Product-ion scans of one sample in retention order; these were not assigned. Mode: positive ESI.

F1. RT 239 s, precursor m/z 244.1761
244.1727 100
159.0688 67
172.0761 26
186.0530 15
160.0762 11
158.0605 7
173.0750 6
175.0636 5
242.1535 5
130.0676 3
179.0409 3
184.0795 3
120.0409 2
174.0444 2
189.0007 2
161.0767 2
200.0768 2
145.0813 2

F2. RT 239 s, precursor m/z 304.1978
286.1827 100
159.0723 20
198.0982 15
175.0703 12
287.1815 10
188.0696 9
158.0603 8
120.0549 7
146.0580 7
202.0923 7
214.0807 7
288.1926 7
183.0632 6
270.2036 6
172.0849 6
196.0581 6
176.0697 6
186.0671 6

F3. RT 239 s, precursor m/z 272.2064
270.1857 100
159.0694 69
184.0790 55
172.0774 54
185.0831 36
186.0906 22
160.0736 19
175.0690 16
183.0647 13
173.0797 11
198.0928 9
168.0820 8
146.0580 6
199.1000 6
130.0603 6
188.0709 6
144.0620 5
212.1111 5

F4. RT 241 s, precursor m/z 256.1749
159.0698 100
172.0747 50
186.0653 49
175.0666 46
146.0618 30
184.0798 19
214.1180 18
168.0840 14
130.0676 13
229.9481 13
158.0574 12
147.0688 12
173.0841 11
167.0773 11
206.0439 11
201.0968 10
160.0751 10
198.9244 9

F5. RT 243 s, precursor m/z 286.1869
159.0704 100
198.0906 86
175.0598 80
184.0762 67
158.0591 47
176.0654 39
172.0769 36
186.0865 32
183.0667 31
174.0465 27
185.0854 26
284.2053 24
199.0961 22
162.0526 21
270.1860 20
109.1010 15
183.9958 15
230.1125 15

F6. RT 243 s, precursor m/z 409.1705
143.0464 100
194.9441 97
360.3541 97
245.1138 67
305.0676 60

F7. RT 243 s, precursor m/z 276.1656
274.1834 100
175.0622 79
159.0696 34
189.0771 24
276.1617 23
273.2018 23
186.0920 21
147.0707 18
146.0609 17
160.0752 16
173.0871 15
202.0921 15
162.0545 14
176.0633 9
203.1108 9
188.0713 8
200.0930 7
164.0429 7

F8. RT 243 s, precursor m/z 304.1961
286.1786 100
302.1727 24
287.1900 20
304.1932 17
202.0941 16
146.0657 14
159.0722 13
188.0643 11
186.0674 10
161.0039 10
244.2065 9
175.0595 9
284.2054 9
176.0792 9
228.1003 9
174.0500 8
177.0763 8
102.0938 8

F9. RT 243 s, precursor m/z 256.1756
175.0634 100
159.0711 84
146.0580 71
184.0757 69
186.0549 65
256.1741 65
173.0871 40
188.0663 37
172.0722 30
168.0790 26
201.0788 24
185.0836 21
130.0721 20
218.0909 20
252.9491 18
158.0655 17
121.0665 16
134.0595 16

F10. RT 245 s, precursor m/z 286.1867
198.0918 100
184.0775 82
159.0687 59
172.0775 43
174.0549 32
186.0672 32
160.0773 32
188.0677 29
183.0660 27
212.1083 24
162.0595 21
176.0710 21
284.1980 20
175.0616 20
173.0785 19
158.0614 17
185.0822 17
146.0609 16

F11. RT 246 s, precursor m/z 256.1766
159.0668 100
186.0554 93
172.0782 82
175.0652 72
158.0532 37
184.0757 28
188.0763 27
146.0655 26
202.0858 25
189.0785 19
200.0703 16
85.9827 16
142.0541 15
174.0578 15
245.9824 15
127.0610 14
169.0851 13
160.0427 9

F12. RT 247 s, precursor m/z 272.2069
270.1857 100
159.0692 88
184.0752 67
172.0760 52
185.0825 32
160.0727 19
186.0901 16
168.0816 10
173.0871 10
175.0644 8
198.0859 8
199.1040 4
130.0665 3
158.0596 3
212.1073 3
177.0439 3
120.0404 3
162.0516 3

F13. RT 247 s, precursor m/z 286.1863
159.0688 100
198.0906 62
175.0616 39
184.0770 34
284.2012 27
172.0728 25
176.0688 24
186.0771 22
212.1076 19
162.0522 17
158.0609 17
185.0784 16
130.0670 16
183.0700 14
160.0749 13
240.1386 11
147.0658 10
146.0625 10

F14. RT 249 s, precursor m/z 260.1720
175.0637 100
147.0681 24
188.0726 22
146.0599 14
176.0662 13
159.0676 7
186.0571 6
177.0689 3
189.0759 3
258.1713 3
162.0538 3
130.0662 2
172.0818 2

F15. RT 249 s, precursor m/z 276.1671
175.0640 100
274.1833 81
273.2021 20
159.0668 20
188.0703 17
176.0651 13
161.0703 12
202.0796 10
276.1641 9
174.0829 8
147.0717 8
186.0996 7
162.0472 6
254.0652 6
189.0707 5
146.0688 5
160.0726 5
156.0805 4

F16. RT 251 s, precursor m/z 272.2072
159.0699 100
184.0762 68
270.1874 52
172.0769 38
185.0841 25
160.0745 15
173.0862 11
186.0902 11
198.0911 7
175.0629 7
168.0816 6
229.1706 3
158.0677 3
187.0923 2
161.0788 2
200.1033 2

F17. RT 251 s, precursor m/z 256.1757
186.0538 100
175.0630 99
159.0706 94
172.0774 54
184.0716 37
146.0638 31
188.0716 28
176.0676 23
198.0965 18
187.0683 16
185.0827 15
201.0879 11
216.9317 10
147.0693 10
130.0604 9
156.0287 9
200.0723 8
174.0708 8

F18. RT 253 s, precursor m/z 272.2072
159.0686 100
270.1868 87
184.0753 76
172.0759 52
185.0833 31
186.0892 15
160.0736 14
173.0816 8
198.0876 6
175.0592 6
174.0850 5
168.0798 5
187.0948 5
158.0606 3
188.0721 3
199.0970 3
214.1199 3
133.0575 2

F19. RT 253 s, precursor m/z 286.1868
159.0692 100
184.0767 76
198.0914 64
175.0616 48
172.0737 41
158.0639 32
186.0864 26
240.1406 25
183.0676 25
146.0598 18
160.0770 18
156.0820 17
185.0838 17
188.0700 16
162.0572 15
226.1236 12
176.0666 11
270.1885 9

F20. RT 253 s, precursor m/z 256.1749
184.0772 100
175.0641 85
159.0698 57
185.0861 53
186.0602 39
172.0766 38
168.0824 24
147.0686 19
200.0701 16
158.0643 14
199.0912 13
189.0733 13
160.0774 11
146.0578 11
130.0674 9
173.0763 9
198.0943 9
145.0581 8

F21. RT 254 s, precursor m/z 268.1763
184.0776 100
185.0846 79
159.0688 49
172.0764 38
168.0806 26
198.0911 23
186.0890 19
158.0573 10
173.0808 6
199.0917 4
200.1083 3
162.0487 3
211.1436 3
263.1360 3
210.0917 3
212.1043 3
130.0363 3
160.0687 2

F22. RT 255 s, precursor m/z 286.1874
159.0685 100
184.0770 84
198.0931 66
172.0771 41
175.0609 39
162.0539 36
158.0602 33
212.1072 28
183.0690 27
185.0833 26
188.0723 23
202.0870 16
176.0690 13
160.0722 12
174.0618 11
226.1271 11
199.0949 11
284.1975 11

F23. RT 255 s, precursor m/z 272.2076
270.1880 100
159.0693 99
184.0766 76
172.0772 61
185.0830 36
160.0726 24
186.0909 17
173.0834 9
198.0898 8
168.0852 7
175.0668 7
158.0626 5
199.0983 4
174.0854 2
146.0641 2

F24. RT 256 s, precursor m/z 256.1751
159.0698 100
175.0615 34
172.0772 29
186.0556 21
185.0799 9
174.0577 6
200.0724 6
189.0869 6
176.0602 5
173.0821 5
147.0728 5
158.0573 4
188.0813 4
201.0968 4
252.9496 4
131.0729 4
127.1405 4
196.0674 3

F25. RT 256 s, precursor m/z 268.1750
184.0769 100
159.0705 59
185.0839 42
172.0777 26
186.0920 21
198.0960 14
168.0813 10
199.0948 8
160.0770 6
200.1030 4
170.0590 4
183.0741 3
158.0628 3
228.1380 3
240.1402 3

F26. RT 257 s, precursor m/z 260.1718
175.0642 100
147.0683 26
188.0724 22
176.0653 12
146.0605 11
186.0556 7
189.0771 6
258.1770 5
148.0706 3
159.0666 3
202.0877 2
174.0553 2
162.0589 2

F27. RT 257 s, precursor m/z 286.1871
159.0690 100
198.0903 73
184.0786 61
172.0765 34
175.0632 29
183.0693 26
185.0802 26
162.0521 25
188.0731 23
199.0950 20
160.0706 18
212.1077 16
158.0620 16
146.0625 14
170.0584 13
174.0551 13
284.1964 11
270.1865 10

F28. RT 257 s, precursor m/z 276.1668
274.1829 100
175.0641 53
159.0693 23
176.0677 14
162.0586 11
202.0844 10
172.0774 9
276.1662 9
188.0749 8
273.2014 7
147.0714 5
163.0649 5
146.0572 5
189.0785 5
160.0719 5
186.0950 5
158.0600 5
148.0756 4

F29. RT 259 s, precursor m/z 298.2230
159.0668 100
172.0769 86
184.0721 31
296.1956 27
158.0574 19
160.0794 15
183.0695 14
186.0940 14
154.9318 13
196.0759 13
210.0893 13
199.1004 12
108.0847 12
212.1174 12
255.1537 11
188.0992 11
219.1029 10
200.0741 10

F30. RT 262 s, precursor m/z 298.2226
159.0703 100
172.0757 95
296.1995 22
173.0851 22
158.0657 22
160.0740 17
199.1016 12
174.0673 12
184.0776 10
131.0638 10
130.0674 9
132.0814 9
210.0840 9
216.1089 9
146.0612 8
131.9642 8
197.0899 8
156.0761 7

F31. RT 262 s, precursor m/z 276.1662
274.1895 100
175.0630 69
273.2023 59
159.0675 14
276.1664 14
188.0713 12
147.0718 11
160.0717 9
189.0757 8
176.0687 8
202.0935 7
146.0627 6
190.0798 6
230.1145 6
172.0819 5
158.0571 5
173.0848 4
265.1248 4

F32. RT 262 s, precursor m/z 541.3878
270.1875 100
272.2015 95
271.1890 35
273.2031 17
424.4670 5
185.0795 4
274.2010 4
193.1945 4
443.9905 4
187.0950 4
497.1470 4
288.1784 3
352.9744 3
375.3032 3
172.0775 3
383.8217 3
290.0751 3
230.1991 3

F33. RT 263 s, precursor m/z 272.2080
159.0681 100
270.1854 74
184.0763 53
172.0763 44
185.0820 26
186.0891 12
160.0719 11
173.0815 10
168.0804 4
158.0587 4
198.0922 3
187.0938 2

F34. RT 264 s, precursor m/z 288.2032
159.0687 100
286.1810 76
184.0747 45
198.0928 36
175.0619 30
172.0777 29
186.0822 23
162.0540 22
160.0725 13
188.0714 13
158.0610 10
212.1086 10
185.0799 8
240.1363 8
183.0688 7
176.0681 7
199.0956 6
173.0795 6

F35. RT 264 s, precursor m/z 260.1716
175.0627 100
186.0549 28
258.1508 19
146.0608 17
147.0683 17
176.0698 15
188.0697 13
189.0769 9
187.0619 6
174.0580 6
202.0860 5
200.0866 3
162.0564 3
201.0689 3
172.0732 3
159.0671 2
134.0210 2

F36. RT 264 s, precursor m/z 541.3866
270.1862 100
272.2016 90
271.1873 43
273.2035 9
284.1989 5
286.1795 4
288.1911 4
420.1044 4
473.2793 4
499.1518 3
304.9929 3
298.1964 3
437.1931 3
251.0762 3
285.1992 3
381.1533 2
274.1987 2
258.1548 2

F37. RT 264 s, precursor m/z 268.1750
184.0762 100
185.0837 48
159.0684 35
172.0764 22
198.0910 14
186.0911 12
168.0809 12
160.0717 4
199.0999 3
173.0831 3
183.0678 3
212.1051 2

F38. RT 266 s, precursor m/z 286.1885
184.0760 100
198.0922 99
159.0690 97
172.0768 47
162.0553 33
175.0624 31
199.0955 30
183.0679 27
158.0616 26
185.0818 22
146.0592 18
160.0754 17
188.0726 17
212.1065 15
174.0559 14
226.1228 13
156.0814 12
240.1392 10

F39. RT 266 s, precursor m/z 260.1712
175.0628 100
188.0723 25
147.0668 22
186.0548 21
146.0606 18
258.1499 17
176.0703 11
133.0500 8
202.0787 7
187.0600 6
189.0738 5
201.0921 5
216.0995 4
162.0521 4
130.0681 4
148.0708 3
171.0634 3
174.0594 3

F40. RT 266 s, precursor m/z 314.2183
159.0684 100
175.0630 64
172.0804 55
185.0864 45
174.0658 39
162.0554 38
198.0834 33
184.0742 30
146.0622 28
183.0673 25
182.9939 22
284.1995 21
277.0457 21
242.9228 20
299.2215 20
209.0857 20
109.0675 19
158.0507 19

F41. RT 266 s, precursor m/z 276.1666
274.1848 100
175.0644 54
273.2031 31
188.0727 16
160.0694 12
147.0687 8
159.0749 8
189.0733 8
176.0626 6
172.0736 5
146.0596 5
174.0874 5
161.0799 4
173.0801 4
187.0734 3
202.0881 3
214.1270 2
217.1220 2

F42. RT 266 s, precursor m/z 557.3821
270.1882 100
272.1993 89
286.1796 87
288.1982 25
271.1847 16
287.1889 16
284.2123 14
273.2049 9
289.2015 9
172.0736 8
485.1262 7
256.1723 6
292.9044 6
175.0545 6
185.0777 5
159.0638 5
495.0458 5
258.7291 5

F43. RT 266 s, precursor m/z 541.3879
270.1845 100
272.2020 92
271.1877 26
273.2055 21
286.1728 11
274.2097 8
185.0864 5
470.2760 5
395.4722 5
349.9869 4
539.3635 4
129.9946 4
197.0406 4
419.1782 4
224.0132 4
276.1659 4
522.2413 3
303.0707 3

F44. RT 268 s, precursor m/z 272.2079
159.0694 100
184.0766 64
270.1872 61
172.0768 49
185.0828 28
186.0907 16
160.0739 12
173.0819 11
175.0639 10
168.0824 9
198.0905 5
188.0733 4
130.0657 3
146.0583 2
158.0632 2
187.0922 2

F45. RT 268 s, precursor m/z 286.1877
159.0692 100
175.0627 67
198.0880 55
184.0758 43
172.0775 37
162.0547 26
188.0701 25
284.2036 21
183.0673 20
185.0817 18
199.0922 18
158.0615 16
146.0571 15
176.0712 13
174.0592 9
160.0714 9
212.1065 9
226.1278 7

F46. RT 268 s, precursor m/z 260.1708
175.0632 100
186.0576 34
147.0691 23
188.0714 22
146.0600 21
258.1518 16
189.0773 7
162.0620 6
176.0691 5
190.0885 4
234.9426 4
174.0585 4
200.0751 3
119.0720 3
165.9174 3
95.0453 3
152.9545 3
214.0897 2

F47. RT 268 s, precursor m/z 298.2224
298.2181 100
172.0750 33
159.0700 31
173.0820 13
296.2010 10
160.0737 7
185.0793 5
198.0936 5
186.0881 4
210.0901 4
196.0795 4
174.0945 3
279.2462 3
187.0950 3
200.1034 3
211.0972 3
158.0635 3
225.9157 2

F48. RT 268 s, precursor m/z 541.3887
270.1859 100
272.2010 78
271.1953 22
176.0003 6
273.2021 5
236.9496 5
274.1853 4
350.9774 4
110.9795 4
415.4543 4
186.0850 3
260.9587 3
432.1972 3
438.1674 3
327.0054 3
269.2560 3
379.7368 3
270.7797 3

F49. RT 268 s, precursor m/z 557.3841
270.1857 100
272.2003 69
288.1982 62
286.1861 29
284.2088 25
289.2018 20
271.1972 13
298.2190 11
330.9940 10
179.1429 10
287.3458 10
313.3428 9
545.1968 9
295.8243 9
199.1039 7
274.2309 7
382.1378 7
287.1808 7

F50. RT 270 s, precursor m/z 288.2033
159.0680 100
175.0619 83
286.1809 55
172.0755 32
162.0572 28
186.0828 22
188.0700 19
174.0600 11
176.0702 9
189.0739 9
158.0584 8
147.0660 8
146.0628 8
270.1862 8
198.0911 7
160.0705 7
184.0780 7
200.1010 7

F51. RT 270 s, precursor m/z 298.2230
159.0689 100
172.0774 64
296.2018 30
160.0680 16
198.1005 11
158.0569 11
210.0978 9
173.0826 9
184.0769 8
162.0529 8
214.1173 7
186.0893 6
174.0825 6
200.1093 6
282.1825 6
171.0631 5
212.0981 5
175.0810 5

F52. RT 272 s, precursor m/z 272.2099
159.0695 100
270.1861 47
172.0770 40
184.0774 39
185.0829 24
160.0738 15
186.0899 10
173.0818 10
168.0805 5
198.0916 3
158.0606 3
130.0672 3

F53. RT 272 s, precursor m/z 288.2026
159.0681 100
175.0640 41
186.0871 32
162.0559 28
286.1838 25
172.0768 23
188.0698 13
146.0595 11
160.0724 10
158.0621 6
200.1045 5
176.0691 5
189.0751 4
202.0844 4
174.0536 3
198.0937 3
199.0961 3
173.0769 3

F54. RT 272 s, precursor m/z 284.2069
159.0691 100
186.0601 53
188.0721 36
175.0687 34
172.0741 33
146.0576 33
198.0916 27
184.0752 21
226.1234 19
185.0782 18
147.0684 16
158.0638 15
199.0940 15
196.0754 15
200.1011 14
176.0699 13
168.0908 10
162.0647 9

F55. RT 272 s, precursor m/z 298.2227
159.0666 100
172.0767 85
173.0797 23
184.0785 15
160.0781 11
296.2021 11
198.0932 10
186.0929 9
200.1073 7
162.0566 7
226.1167 7
196.0819 5
224.1017 5
183.0645 4
210.0937 4
216.0976 4
266.9543 4
213.1113 4

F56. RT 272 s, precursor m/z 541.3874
272.2018 100
270.1857 45
273.2040 13
271.1884 11
185.0837 2

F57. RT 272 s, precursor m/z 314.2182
159.0667 100
184.0735 42
172.0763 42
188.0721 35
312.1942 32
216.1065 30
158.0570 23
162.0543 14
175.0569 13
202.0827 13
296.1979 12
227.0954 11
117.0565 11
185.0855 11
224.1039 11
210.0930 10
160.0773 10
303.9366 10

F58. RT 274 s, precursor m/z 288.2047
159.0697 100
186.0908 30
172.0766 25
162.0561 24
175.0634 17
160.0718 9
286.1856 8
158.0619 7
173.0808 5
270.1887 5
187.0964 4
188.0720 4
176.0715 4
200.1070 3
163.0581 3
214.1229 3
144.0474 3
130.0669 3

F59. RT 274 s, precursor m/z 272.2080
159.0692 100
270.1866 81
184.0765 57
172.0768 51
185.0826 33
186.0888 17
160.0717 15
175.0653 12
173.0825 12
168.0820 6
198.0927 4
187.0909 4
200.1032 3
146.0630 3
188.0745 3
214.1258 3

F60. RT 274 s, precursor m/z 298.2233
172.0775 100
159.0698 100
186.0951 23
173.0826 21
160.0735 20
296.2014 19
158.0586 12
184.0765 10
198.0921 10
228.1347 10
185.0812 10
210.0891 7
187.0966 6
199.0987 6
225.1119 6
197.0691 5
212.1047 5
145.0515 5

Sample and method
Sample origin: Pseudomonas aeruginosa
MS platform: microTOF LC
Preparation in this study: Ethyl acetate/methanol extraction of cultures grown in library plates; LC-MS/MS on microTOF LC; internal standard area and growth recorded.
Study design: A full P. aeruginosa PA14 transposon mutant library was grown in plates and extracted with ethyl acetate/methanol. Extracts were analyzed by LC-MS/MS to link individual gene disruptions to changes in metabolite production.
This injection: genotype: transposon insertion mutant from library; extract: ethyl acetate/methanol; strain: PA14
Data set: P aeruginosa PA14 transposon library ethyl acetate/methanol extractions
